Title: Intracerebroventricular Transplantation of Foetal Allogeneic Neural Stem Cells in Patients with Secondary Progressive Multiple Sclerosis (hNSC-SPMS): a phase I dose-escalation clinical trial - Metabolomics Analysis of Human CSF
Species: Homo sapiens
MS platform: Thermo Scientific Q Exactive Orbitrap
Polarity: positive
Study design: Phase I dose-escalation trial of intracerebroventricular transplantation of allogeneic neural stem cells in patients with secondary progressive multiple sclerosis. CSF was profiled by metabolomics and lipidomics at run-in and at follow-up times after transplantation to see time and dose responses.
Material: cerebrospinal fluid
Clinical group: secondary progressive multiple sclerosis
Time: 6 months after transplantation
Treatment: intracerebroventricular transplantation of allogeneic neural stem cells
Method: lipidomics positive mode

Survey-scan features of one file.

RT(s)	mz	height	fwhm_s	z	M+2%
222	530.9819	7.6e4	66	-	-
222	433.0047	6.2e4	70	-	-
222	574.3165	5.8e4	81	-	-
222	202.9694	5.2e4	60	-	-
222	902.8163	5.1e4	7	1	-
222	838.7855	4.2e4	9	-	-
222	462.2937	3.5e4	89	-	-
222	218.9434	3.2e4	39	-	-
222	313.1436	2.7e4	130	-	-
222	531.2724	2.7e4	46	-	-
222	261.1485	2.5e4	102	-	-
222	316.9205	2.5e4	51	-	-
224	420.2464	9.1e4	89	-	-
224	968.7698	5.5e4	7	1	-
224	973.9012	5.0e4	17	-	-
224	852.8010	3.7e4	7	-	-
224	559.4939	2.4e4	56	-	-
224	878.8144	2.4e4	8	-	-
224	433.3315	1.4e4	16	-	-
225	168.0373	1.4e4	29	-	-
226	526.3166	2.0e5	85	-	-
226	359.1857	1.6e4	33	-	-
227	972.8988	6.2e4	16	-	-
227	974.9025	2.4e4	12	-	-
229	257.2668	1.8e5	87	-	-
229	937.8608	9.6e4	17	1	33
229	1116.9958	2.1e4	13	-	-
229	414.1855	1.6e4	34	-	-
229	430.2437	1.4e4	21	-	-
230	227.0833	2.2e4	72	-	-
230	419.2069	2.0e4	66	-	-
230	244.1908	1.9e4	70	-	-
230	794.4466	1.8e4	56	-	-
230	644.9327	1.4e4	21	-	-
230	135.0837	1.1e4	26	-	-
231	575.1053	1.9e4	23	-	-
231	528.3228	1.9e4	33	-	-
231	604.3270	1.3e4	20	-	-
231	277.1687	1.2e4	7	-	-
231	256.0460	1.1e4	18	-	-
233	480.3229	3.1e4	85	-	-
233	383.2217	2.3e4	72	-	-
233	189.0910	1.3e4	30	-	-
233	374.2327	1.2e4	17	-	-
233	183.1129	1.1e4	7	-	-
233	634.4527	1.0e4	8	-	-
234	1286.1868	1.3e4	16	-	-
235	436.2336	1.3e5	83	-	-
235	285.2982	1.3e5	83	-	-
235	299.1642	6.2e4	90	-	-
235	450.2489	2.6e4	74	-	-
235	439.1885	1.4e4	13	-	-
237	461.2898	1.2e5	90	-	-
237	478.2808	5.7e4	85	-	-
237	226.1802	4.2e4	100	-	-
237	142.1227	1.8e4	68	-	-
237	198.1489	1.3e4	16	-	-
237	432.2372	1.3e4	12	-	-
237	556.4423	1.3e4	27	-	-
237	136.7348	1.0e4	17	-	-
238	642.3426	5.9e4	87	-	-
238	312.3262	2.6e4	107	-	-
238	202.1802	1.8e4	38	-	-
238	421.2499	1.7e4	51	-	-
238	239.2249	1.3e4	22	-	-
238	703.4060	1.3e4	18	-	-
239	448.2695	8.7e4	82	-	-
239	394.1797	4.3e4	83	-	-
239	316.3212	2.9e4	52	-	-
241	679.3672	1.7e4	25	-	-
241	768.4109	1.6e4	38	-	-
241	454.2362	1.5e4	20	-	-
241	264.0902	1.2e4	9	-	-
241	323.1643	1.1e4	14	-	-
241	444.1504	1.0e4	5	-	-
242	721.4136	1.8e4	59	-	-
242	379.2021	1.2e4	12	-	-
243	344.3525	1.5e4	25	-	-
244	378.2180	6.4e4	81	-	-
246	431.2430	1.0e5	78	-	-
246	430.2590	3.4e4	98	-	-
246	467.2434	2.5e4	82	-	-
246	401.1961	1.8e4	51	-	-
246	131.1625	1.3e4	36	-	-
247	135.0805	1.1e5	90	-	-
247	378.1996	7.9e4	83	-	-
247	486.2758	5.2e4	77	-	-
247	449.1489	1.3e4	34	-	-
248	575.3200	2.5e4	76	-	-
250	412.1885	4.9e4	60	-	-
250	396.1752	1.4e4	20	-	-
251	413.2323	3.4e4	80	-	-
251	311.3138	1.9e4	65	-	-
251	614.4838	1.3e4	17	-	-
251	240.2324	1.3e4	12	-	-
251	169.1336	1.2e4	22	-	-
252	192.1099	6.2e4	89	-	-
252	205.0038	4.6e4	78	-	-
252	449.2733	2.6e4	69	-	-
252	432.2467	2.5e4	73	-	-
252	522.1374	1.2e4	9	-	-
254	396.2287	7.9e4	85	-	-
254	433.3314	1.6e4	18	-	-
255	258.2703	1.8e4	42	-	-
256	160.0456	3.8e4	59	-	-
257	519.2355	1.5e4	22	-	-
257	222.1005	1.4e4	22	-	-
257	367.3763	1.2e4	9	-	-
259	173.0962	4.2e4	94	-	-
259	525.1890	3.9e4	61	-	-
259	502.2356	3.4e4	82	-	-
259	417.1317	3.4e4	53	-	-
259	501.2333	2.6e4	50	-	-
259	504.2081	2.6e4	52	-	-
259	526.2817	2.4e4	74	-	-
259	512.4159	1.9e4	66	-	-
259	442.1785	1.7e4	35	-	-
259	710.9617	1.7e4	23	-	-
259	444.1506	1.5e4	34	-	-
259	669.2213	1.5e4	8	-	-
259	224.0978	1.5e4	14	-	-
259	475.0923	1.2e4	22	-	-
259	181.1700	1.2e4	10	-	-
260	262.1500	1.9e5	52	1	-
260	437.1388	7.2e4	51	-	-
260	251.1279	6.7e4	95	-	-
260	243.1190	3.6e4	46	-	-
260	479.1856	2.8e4	50	-	-
260	493.1665	2.5e4	55	-	-
260	201.0720	2.4e4	76	-	-
260	194.0257	1.6e4	8	-	-
260	419.1285	1.5e4	38	-	-
261	643.3463	2.7e4	77	-	-
261	478.1918	2.7e4	50	-	-
261	463.1629	2.3e4	33	-	-
261	517.2111	1.9e4	42	-	-
263	169.1700	2.4e5	93	-	-
263	141.1387	9.6e4	91	-	-
263	575.1051	2.1e4	34	-	-
263	302.3054	1.9e4	73	-	-
263	259.0966	1.9e4	44	-	-
263	430.2438	1.7e4	18	-	-
264	527.3199	7.0e4	91	1	-
264	274.2741	6.5e4	107	-	-
264	220.1030	6.2e4	57	-	-
264	264.1476	3.7e4	48	-	-
264	526.4316	3.1e4	93	-	-
264	239.1008	3.0e4	46	-	-
264	240.1027	1.9e4	34	-	-
264	203.0960	1.8e4	13	-	-
264	424.3635	1.7e4	55	-	-
264	219.0541	1.7e4	22	-	-
264	453.1169	1.5e4	23	-	-
265	527.1860	1.9e4	52	-	-
265	221.1599	1.6e4	21	-	-
265	219.0740	1.5e4	26	-	-
265	157.9747	1.4e4	7	-	-
265	439.1886	1.3e4	9	-	-
267	570.4577	2.5e4	76	-	-
267	468.2652	2.3e4	69	-	-
267	245.1859	1.6e4	20	-	-
268	209.2013	4.1e4	148	-	-
268	472.1316	2.6e4	48	-	-
268	279.2319	1.5e4	57	-	-
268	241.0980	1.5e4	14	-	-
268	222.0649	1.4e4	14	-	-
268	202.1802	1.4e4	10	-	-
268	131.1626	1.4e4	16	-	-
268	240.0758	1.2e4	14	-	-
269	360.2078	5.1e4	98	-	-
269	441.1758	4.4e4	44	-	-
269	156.1578	3.0e4	93	-	-
269	397.1420	2.3e4	80	-	-
269	205.1171	1.8e4	16	-	-
269	220.1394	1.8e4	27	-	-
269	169.0349	1.5e4	14	-	-
269	454.2363	1.5e4	14	-	-
270	467.2624	1.2e5	83	-	-
270	252.1674	4.6e4	86	-	-
270	437.2372	3.4e4	78	-	-
270	248.0505	2.0e4	61	-	-
270	231.0684	1.7e4	27	-	-
270	222.0924	1.6e4	22	-	-
270	531.2725	1.6e4	14	-	-
270	146.1177	1.5e4	23	-	-
270	594.1575	1.4e4	12	-	-
272	170.1733	3.0e4	91	-	-
272	238.1054	3.0e4	48	-	-
272	526.1914	1.8e4	51	-	-
272	135.0838	1.5e4	12	-	-
272	182.0223	1.4e4	13	-	-
272	197.1287	1.3e4	10	-	-
273	184.1698	3.6e4	98	-	-
273	720.4102	3.4e4	81	-	-
273	490.3164	3.0e4	83	-	-
273	457.1991	2.0e4	66	-	-
273	351.0016	1.7e4	18	-	-
273	479.2846	1.6e4	55	-	-
273	241.1733	1.6e4	60	-	-
274	154.1421	3.6e4	149	-	-
274	193.0066	2.8e4	30	-	-
274	288.0660	1.6e4	26	-	-
274	157.0973	1.4e4	8	-	-
276	341.1749	7.4e4	86	-	-
276	661.3579	2.4e4	72	-	-
276	468.3899	2.1e4	121	-	-
276	401.1963	1.4e4	9	-	-
277	479.3200	1.6e5	85	-	-
277	290.0816	8.2e4	61	-	-
277	228.0197	4.6e4	81	-	-
277	204.0198	3.8e4	70	-	-
277	170.1540	3.5e4	102	-	-
277	420.2648	2.7e4	81	-	-
277	198.1854	2.0e4	73	-	-
277	762.4568	1.9e4	63	-	-
277	460.1278	1.8e4	47	-	-
277	528.3227	1.5e4	13	-	-
277	614.4837	1.5e4	10	-	-
277	764.1788	1.5e4	10	-	-
278	155.1543	2.9e5	90	-	-
278	251.1642	2.6e5	95	-	-
278	225.1962	5.3e4	107	-	-
278	290.2690	3.5e4	107	-	-
278	212.0374	2.7e4	35	-	-
278	473.2897	2.3e4	76	-	-
278	379.1305	2.0e4	53	-	-
278	288.2533	1.9e4	69	-	-
278	549.2349	1.5e4	17	-	-
281	485.2730	2.4e5	86	-	-
281	660.3530	5.2e4	85	-	-
281	433.1085	3.1e4	43	-	-
281	702.3996	3.1e4	81	-	-
281	538.3166	2.5e4	81	-	-
281	387.1803	2.1e4	70	-	-
281	734.3894	2.1e4	66	-	-
281	342.1782	1.9e4	65	-	-
281	220.1696	1.7e4	65	-	-
282	247.0507	2.0e5	74	-	-
282	418.2225	1.6e5	90	1	-
282	435.1422	1.5e5	57	1	-
282	462.1610	6.5e4	50	-	-
282	477.1891	6.1e4	68	-	-
282	438.2758	3.9e4	82	-	-
282	493.2587	3.1e4	81	-	-
282	401.2322	2.9e4	78	-	-
282	470.1349	2.8e4	53	-	-
282	248.0348	2.6e4	74	-	-
282	225.2091	2.5e4	59	-	-
282	438.1417	2.2e4	55	-	-
282	284.1858	1.8e4	69	-	-
282	266.1196	1.8e4	33	-	-
283	130.1592	1.3e5	100	-	-
283	451.1197	6.2e4	42	1	-
283	271.0507	4.4e4	74	-	-
283	478.1384	4.1e4	33	-	-
283	678.3638	3.7e4	78	-	-
283	257.1683	3.0e4	133	-	-
285	459.1866	1.1e5	46	1	-
285	146.1540	9.0e4	68	-	-
285	236.0726	6.7e4	30	-	-
285	256.1844	4.7e4	8	-	-
285	255.1034	4.3e4	30	-	-
285	278.1277	3.3e4	47	-	-
285	176.0232	2.7e4	51	-	-
285	213.0565	2.6e4	38	-	-
285	217.0418	2.5e4	17	-	-
285	238.0698	2.2e4	8	-	-
285	457.1530	2.1e4	44	-	-
285	399.1655	2.1e4	39	-	-
285	157.1701	1.4e4	9	-	-
286	221.1235	2.5e5	40	1	18
286	181.0286	2.4e5	6	-	-
286	175.0644	2.0e5	7	-	-
286	218.1067	1.9e5	6	-	-
286	140.0020	1.8e5	6	-	-
286	235.1219	1.7e5	7	-	-
286	301.0447	1.7e5	5	-	-
286	237.1375	1.7e5	7	-	-
286	161.0660	1.7e5	6	-	-
286	159.0329	1.6e5	5	-	-
286	218.0701	1.6e5	38	-	-
286	319.0555	1.5e5	5	-	-
286	241.0862	1.4e5	6	-	-
286	342.0715	1.4e5	5	-	-
286	177.0800	1.3e5	5	-	-
286	217.1114	1.3e5	5	-	-
286	326.0939	1.3e5	5	-	-
286	260.1536	1.3e5	5	-	-
286	303.0779	1.2e5	5	-	-
286	158.0490	9.7e4	6	-	-
286	143.0552	9.4e4	6	-	-
286	277.1689	9.1e4	7	-	-
286	237.1012	8.8e4	8	-	-
286	216.0910	8.7e4	7	-	-
286	279.1845	8.7e4	7	-	-
286	249.2538	8.3e4	7	-	-
286	160.0169	8.1e4	8	-	-
286	235.2382	7.3e4	5	-	-
286	201.0974	7.0e4	6	-	-
286	279.1119	7.0e4	5	-	-
286	475.1645	6.8e4	18	-	-
286	321.0803	6.4e4	4	-	-
286	260.0809	6.3e4	6	-	-
286	258.1381	6.1e4	5	-	-
286	261.1552	6.0e4	8	-	-
286	241.1229	5.5e4	7	-	-
286	198.0803	5.5e4	5	-	-
286	239.1260	5.4e4	35	-	-
286	179.0479	5.2e4	8	-	-
286	247.1140	4.9e4	8	-	-
286	179.0766	4.9e4	8	-	-
286	142.0350	4.6e4	9	-	-
286	201.1085	4.3e4	7	-	-
286	496.3403	4.3e4	6	-	-
286	323.0772	4.1e4	7	-	-
286	156.0333	4.0e4	5	-	-
286	195.0542	3.6e4	9	-	-
286	266.1449	3.3e4	34	-	-
286	222.0650	3.2e4	5	-	-
286	282.1226	2.9e4	33	-	-
286	222.0926	2.8e4	10	-	-
287	178.0502	2.0e5	5	-	-
287	165.0511	1.7e5	6	-	-
287	141.9835	1.7e5	7	-	-
287	181.0147	1.6e5	7	-	-
287	185.0826	1.6e5	6	-	-
287	158.0118	1.5e5	6	-	-
287	220.0280	1.5e5	5	-	-
287	161.0145	1.3e5	7	-	-
287	225.1085	1.3e5	6	-	-
287	241.0362	1.1e5	5	-	-
287	155.9956	1.0e5	7	-	-
287	140.9859	1.0e5	6	-	-
287	197.0222	1.0e5	7	-	-
287	175.9855	8.9e4	7	-	-
287	157.9747	8.6e4	7	-	-
287	180.0455	8.4e4	5	-	-
287	305.1102	8.1e4	4	-	-
287	140.9958	8.0e4	7	-	-
287	183.0101	7.9e4	7	-	-
287	216.0533	7.4e4	5	-	-
287	176.9833	6.7e4	6	-	-
287	158.9726	6.6e4	6	-	-
287	202.2280	6.3e4	5	-	-
287	182.0224	6.1e4	7	-	-
287	379.0750	5.9e4	5	-	-
287	237.0640	5.7e4	6	-	-
287	160.0067	5.4e4	7	-	-
287	238.0613	5.0e4	5	-	-
287	261.1811	4.4e4	5	-	-
287	221.1600	4.0e4	5	-	-
287	177.9809	3.8e4	5	-	-
287	216.0280	3.3e4	7	-	-
287	217.0118	2.4e4	12	-	-
287	236.0426	2.0e4	20	-	-
287	370.2468	1.9e4	8	-	-
289	262.9819	7.6e4	7	-	-
289	175.0014	5.8e4	5	-	-
289	257.9330	4.7e4	5	-	-
289	204.9940	4.4e4	7	-	-
289	262.8885	3.8e4	4	-	-
289	239.9779	2.6e4	5	-	-
290	247.1668	1.3e5	12	1	-
290	280.9544	5.1e4	7	-	-
290	146.1653	4.5e4	8	-	-
290	281.9521	3.5e4	5	-	-
291	154.1203	4.6e4	9	-	-
291	140.1047	3.6e4	9	-	-
291	362.9577	3.2e4	7	-	-
291	233.1495	2.2e4	5	-	-
293	204.9134	1.4e4	5	-	-
294	278.1797	1.9e4	5	-	-
